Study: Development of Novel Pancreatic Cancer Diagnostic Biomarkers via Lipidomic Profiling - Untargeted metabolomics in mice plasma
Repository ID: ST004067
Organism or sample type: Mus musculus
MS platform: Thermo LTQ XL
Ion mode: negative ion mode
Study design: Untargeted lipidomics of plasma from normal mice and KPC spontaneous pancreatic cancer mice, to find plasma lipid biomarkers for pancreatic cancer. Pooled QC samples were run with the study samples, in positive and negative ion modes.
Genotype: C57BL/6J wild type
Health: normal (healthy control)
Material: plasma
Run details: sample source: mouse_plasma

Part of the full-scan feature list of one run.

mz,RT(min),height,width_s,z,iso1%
219.0,0.61,3.2e4,48,-,-
154.9,1.04,1.4e5,5,-,-
164.8,1.05,2.5e5,6,-,-
160.8,1.07,7.8e5,5,-,-
162.8,1.07,7.2e5,4,-,-
215.0,1.08,2.0e6,7,-,-
217.0,1.08,6.3e5,7,-,-
150.9,1.08,2.8e5,3,-,-
152.9,1.08,2.7e5,4,-,-
266.8,1.08,2.6e5,4,-,-
124.0,1.08,2.5e5,8,-,-
167.0,1.08,1.8e5,3,-,-
268.8,1.09,4.2e5,5,-,-
270.8,1.09,2.6e5,4,-,-
210.8,1.09,1.8e5,3,-,-
92.9,1.10,2.3e5,6,-,-
269.1,1.11,2.9e5,9,-,-
278.8,1.11,2.4e5,3,-,-
276.8,1.11,1.7e5,3,-,-
249.0,1.12,5.2e5,13,-,-
218.9,1.12,1.6e5,3,-,-
220.9,1.12,1.5e5,2,-,-
286.9,1.13,1.9e5,4,-,-
288.9,1.13,1.8e5,3,-,-
113.0,1.16,2.5e5,9,-,-
179.1,1.19,6.1e5,10,-,-
89.0,1.19,2.5e5,12,-,-
101.0,1.19,2.4e5,9,-,-
161.0,1.19,2.0e5,5,-,-
119.0,1.19,1.9e5,8,-,-
113.0,1.24,1.6e6,10,-,-
103.0,1.24,8.9e5,14,-,-
238.9,1.24,5.1e5,11,-,-
306.9,1.24,3.7e5,10,-,-
181.0,1.24,3.1e5,9,-,-
316.9,1.24,2.5e5,7,-,-
170.9,1.24,2.2e5,11,-,-
157.0,1.27,1.3e6,10,-,-
293.0,1.27,1.9e5,4,-,-
201.0,1.28,3.8e5,10,-,-
